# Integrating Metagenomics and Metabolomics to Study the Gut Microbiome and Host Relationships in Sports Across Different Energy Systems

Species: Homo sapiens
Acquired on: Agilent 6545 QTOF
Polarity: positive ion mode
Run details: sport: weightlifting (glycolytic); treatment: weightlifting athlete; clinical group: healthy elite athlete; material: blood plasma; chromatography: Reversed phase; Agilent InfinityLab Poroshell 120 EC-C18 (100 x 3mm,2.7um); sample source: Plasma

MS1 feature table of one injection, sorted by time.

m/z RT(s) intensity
826.541 1017 2.1e3
887.528 1017 1.9e3
897.981 1017 1.8e3
927.666 1017 1.8e3
726.572 1018 8.5e3
584.475 1018 7.4e3
401.342 1018 6.5e3
747.574 1018 5.5e3
896.452 1018 4.3e3
924.482 1018 1.9e3
976.494 1018 1.7e3
823.513 1018 1.7e3
846.636 1018 1.6e3
463.400 1019 6.7e3
563.429 1019 4.9e3
738.573 1019 3.3e3
485.381 1019 2.7e3
721.507 1019 2.3e3
506.432 1019 2.2e3
631.482 1019 2.2e3
80.940 1019 2.0e3
410.348 1019 1.8e3
733.611 1019 1.5e3
547.435 1020 6.3e3
594.482 1020 6.0e3
522.442 1020 5.7e3
569.422 1020 3.7e3
902.463 1020 3.2e3
694.498 1020 2.9e3
441.357 1020 2.7e3
823.605 1020 2.4e3
883.977 1020 2.1e3
922.472 1020 2.0e3
844.624 1020 1.8e3
794.720 1020 1.7e3
98.984 1021 7.4e3
299.351 1021 6.0e3
586.453 1021 5.1e3
859.499 1021 4.9e3
628.501 1021 4.7e3
840.486 1021 4.5e3
693.454 1021 3.5e3
541.368 1021 3.0e3
999.290 1021 2.0e3
687.444 1021 1.9e3
793.649 1021 1.6e3
431.353 1022 6.0e3
694.546 1022 3.2e3
102.092 1022 2.2e3
571.432 1022 2.2e3
849.774 1022 1.9e3
862.628 1023 7.7e3
607.392 1023 6.9e3
177.055 1023 6.6e3
682.488 1023 5.8e3
107.049 1023 3.9e3
696.614 1023 3.6e3
549.408 1023 3.4e3
135.117 1023 3.3e3
163.112 1023 3.1e3
416.390 1023 2.5e3
884.609 1023 2.3e3
635.483 1023 2.1e3
405.374 1024 8.1e3
565.403 1024 7.2e3
429.374 1024 3.4e3
672.526 1024 3.0e3
898.657 1024 2.8e3
567.460 1024 2.3e3
163.148 1024 2.0e3
531.442 1024 1.9e3
305.304 1025 6.3e3
333.335 1025 4.3e3
428.367 1025 3.7e3
498.401 1025 3.6e3
598.508 1025 2.8e3
123.117 1025 2.8e3
816.643 1025 1.7e3
867.372 1026 7.7e3
1068.701 1026 7.7e3
255.113 1026 7.6e3
605.237 1026 6.3e3
667.185 1026 4.8e3
271.144 1026 4.6e3
1064.670 1026 4.4e3
619.196 1026 4.0e3
228.269 1026 3.7e3
227.118 1026 3.1e3
578.127 1026 3.0e3
642.154 1026 2.9e3
971.241 1026 1.8e3
551.470 1027 8.3e3
355.070 1027 7.8e3
631.165 1027 6.7e3
253.098 1027 5.3e3
256.120 1027 4.9e3
285.122 1027 4.3e3
606.243 1027 4.1e3
645.256 1027 3.9e3
637.160 1027 3.5e3
327.382 1027 3.5e3
1052.706 1027 2.9e3
297.243 1028 7.9e3
277.217 1028 3.1e3
577.127 1028 2.9e3
280.236 1029 5.2e3
356.071 1029 3.3e3
149.059 1029 2.6e3
261.222 1029 2.4e3
139.112 1029 2.1e3
898.680 1029 1.8e3
357.068 1029 1.7e3
371.102 1030 7.0e3
462.416 1030 6.8e3
445.389 1030 6.4e3
826.542 1030 5.3e3
401.363 1030 4.9e3
553.484 1030 4.4e3
467.373 1030 3.9e3
271.320 1030 3.3e3
543.403 1030 2.7e3
774.547 1030 2.6e3
695.510 1030 2.5e3
796.734 1030 2.4e3
105.070 1030 2.2e3
717.586 1030 2.0e3
385.347 1030 2.0e3
790.618 1031 8.5e3
711.543 1031 7.6e3
725.557 1031 7.1e3
728.525 1031 4.4e3
814.574 1031 3.7e3
403.359 1031 3.5e3
546.420 1031 3.4e3
766.692 1031 2.9e3
517.389 1031 2.4e3
723.538 1031 2.4e3
859.604 1031 2.4e3
441.298 1031 2.3e3
212.238 1031 2.3e3
383.331 1031 2.2e3
776.614 1031 2.2e3
535.471 1031 2.0e3
824.648 1032 3.3e3
221.085 1032 3.2e3
824.612 1032 3.2e3
868.515 1032 2.9e3
592.492 1032 2.6e3
902.463 1032 2.5e3
800.547 1032 2.2e3
496.421 1032 2.1e3
887.529 1032 2.1e3
924.484 1032 2.0e3
587.429 1032 2.0e3
564.398 1033 5.1e3
897.455 1033 2.8e3
69.070 1033 2.5e3
81.070 1033 2.1e3
402.359 1034 3.0e3
565.446 1034 2.5e3
458.348 1034 2.2e3
922.470 1034 2.1e3
421.368 1035 3.3e3
315.253 1035 3.0e3
640.549 1035 2.6e3
575.500 1035 2.5e3
970.741 1035 2.4e3
823.760 1035 2.1e3
163.148 1036 4.1e3
559.516 1036 2.9e3
912.991 1036 2.8e3
883.975 1036 2.4e3
631.484 1036 2.2e3
890.806 1036 1.9e3
536.166 1036 1.5e3
691.567 1037 6.8e3
535.378 1037 4.6e3
932.508 1037 3.0e3
898.464 1037 2.9e3
898.644 1037 2.4e3
304.334 1037 2.2e3
185.117 1037 2.1e3
994.256 1037 2.0e3
701.601 1037 1.9e3
563.468 1038 8.3e3
451.377 1038 6.3e3
537.536 1038 6.1e3
155.070 1038 4.0e3
573.450 1038 3.6e3
773.654 1038 2.9e3
794.719 1038 2.3e3
811.469 1038 2.3e3
892.509 1038 1.6e3
992.752 1039 4.7e3
861.513 1039 3.3e3
849.775 1039 3.0e3
445.369 1039 3.0e3
1014.766 1039 2.9e3
910.517 1039 2.6e3
1073.309 1039 2.5e3
908.791 1039 2.1e3
918.812 1039 1.9e3
571.493 1040 3.8e3
875.790 1040 2.4e3
767.657 1040 2.3e3
1055.298 1040 2.1e3
720.555 1040 2.1e3
552.473 1040 2.0e3
429.089 1040 1.7e3
93.034 1041 7.0e3
279.159 1041 6.9e3
883.496 1041 6.2e3
758.222 1041 4.1e3
569.480 1041 3.8e3
854.620 1041 3.7e3
854.654 1041 3.0e3
876.801 1041 2.9e3
664.625 1041 2.7e3
796.735 1041 2.6e3
851.790 1041 2.4e3
1067.646 1041 2.3e3
752.675 1041 2.2e3
891.502 1041 2.2e3
767.703 1041 2.2e3
898.611 1041 2.1e3
706.588 1041 1.7e3
993.256 1042 5.0e3
71.086 1042 4.4e3
326.343 1042 4.0e3
601.481 1042 2.6e3
613.521 1043 3.1e3
299.259 1043 2.9e3
924.354 1043 2.6e3
1015.770 1043 2.3e3
717.587 1043 1.9e3
285.335 1043 1.8e3
541.460 1043 1.8e3
253.253 1044 7.6e3
848.772 1044 4.3e3
883.641 1044 3.5e3
531.442 1044 3.2e3
834.652 1044 3.0e3
317.269 1044 3.0e3
755.542 1044 2.8e3
1074.306 1044 2.6e3
1072.308 1044 2.3e3
599.510 1044 2.0e3
898.981 1044 2.0e3
283.263 1044 1.8e3
101.060 1045 7.5e3
393.298 1045 6.8e3
516.425 1045 6.8e3
371.317 1045 6.8e3
111.044 1045 4.3e3
890.499 1045 3.9e3
874.787 1045 3.2e3
571.432 1045 2.9e3
976.493 1045 2.8e3
824.769 1045 2.8e3
355.285 1045 2.8e3
898.650 1045 2.5e3
878.475 1045 2.3e3
876.558 1045 2.2e3
393.321 1045 2.2e3
848.649 1045 1.9e3
561.413 1045 1.7e3
601.528 1046 6.8e3
547.432 1046 3.6e3
740.641 1046 2.6e3
971.745 1046 2.2e3
927.328 1046 2.0e3
912.659 1046 1.8e3
948.468 1047 6.3e3
312.327 1047 6.3e3
907.496 1047 5.2e3
824.637 1047 3.2e3
594.491 1047 3.2e3
1015.269 1047 2.8e3
866.502 1047 2.7e3
699.597 1047 2.6e3
878.814 1047 1.7e3
589.445 1048 5.7e3
567.463 1048 3.5e3
886.525 1048 3.4e3
841.488 1048 3.0e3
1054.298 1048 2.1e3
860.614 1048 1.9e3
809.706 1048 1.9e3
798.600 1048 8.6e3
628.376 1048 8.2e3
545.419 1048 7.1e3
299.351 1048 6.6e3
798.631 1048 6.1e3
284.332 1048 6.1e3
561.488 1048 5.3e3
566.413 1048 3.3e3
822.756 1048 3.0e3
898.317 1048 2.8e3
636.466 1048 2.2e3
767.695 1048 2.1e3
719.581 1048 1.6e3
888.803 1049 6.5e3
567.416 1049 2.7e3
814.576 1049 2.5e3
951.481 1049 1.8e3
577.517 1049 1.7e3
123.117 1050 4.6e3
532.441 1050 4.4e3
149.058 1050 3.8e3
600.469 1050 3.3e3
900.802 1050 3.1e3
265.253 1050 2.6e3
656.520 1050 2.3e3
842.619 1050 2.2e3
971.241 1050 2.0e3
515.414 1051 8.2e3
97.102 1051 7.6e3
296.296 1051 7.4e3
135.117 1051 6.8e3
537.396 1051 6.0e3
1000.792 1051 5.9e3
121.101 1051 5.8e3
111.117 1051 5.5e3
95.086 1051 5.2e3
149.133 1051 4.9e3
599.465 1051 4.7e3
57.070 1051 4.6e3
55.055 1051 4.5e3
107.086 1051 4.1e3
445.121 1051 4.1e3
81.070 1051 3.9e3
754.656 1051 3.5e3
83.086 1051 3.5e3
111.080 1051 3.4e3
360.325 1051 3.4e3
125.097 1051 3.2e3
862.787 1051 3.2e3
447.346 1051 3.2e3
656.512 1051 3.0e3
163.148 1051 2.9e3
586.505 1051 2.8e3
809.740 1051 2.0e3
429.089 1051 1.9e3
1057.289 1051 1.9e3
515.443 1051 1.8e3
631.483 1051 1.7e3
922.770 1051 1.5e3
69.070 1052 7.1e3
100.076 1052 6.7e3
431.353 1052 5.8e3
628.545 1052 1.9e3
283.264 1052 1.8e3
850.785 1053 3.5e3
682.636 1053 3.2e3
533.455 1053 2.9e3
399.251 1053 2.2e3
535.474 1053 1.8e3
512.416 1053 1.7e3
398.342 1054 3.4e3
752.522 1054 3.3e3
135.044 1054 2.0e3
906.493 1055 8.6e3
747.536 1055 4.9e3
569.480 1055 2.1e3
795.726 1055 2.0e3
850.612 1055 1.6e3
675.516 1055 1.6e3
807.632 1056 7.9e3
798.614 1056 7.6e3
905.482 1056 6.0e3
754.572 1056 3.9e3
517.387 1056 2.6e3
800.536 1056 2.6e3
849.552 1056 2.2e3
692.567 1056 1.8e3
897.979 1056 1.7e3
347.178 1057 4.6e3
728.562 1057 2.9e3
184.099 1057 2.8e3
794.058 1057 1.8e3
723.543 1057 1.8e3
547.434 1057 1.7e3
629.379 1058 3.9e3
730.648 1058 2.7e3
823.604 1058 2.7e3
791.634 1058 2.5e3
591.430 1058 2.4e3
814.575 1058 2.4e3
297.243 1058 2.2e3
825.655 1058 1.8e3
973.467 1058 1.8e3
753.564 1059 3.1e3
821.587 1059 2.8e3
922.469 1059 2.4e3
107.049 1059 2.1e3
119.085 1059 1.6e3
129.018 1059 1.5e3
755.652 1059 1.5e3
799.605 1060 4.1e3
755.544 1060 3.9e3
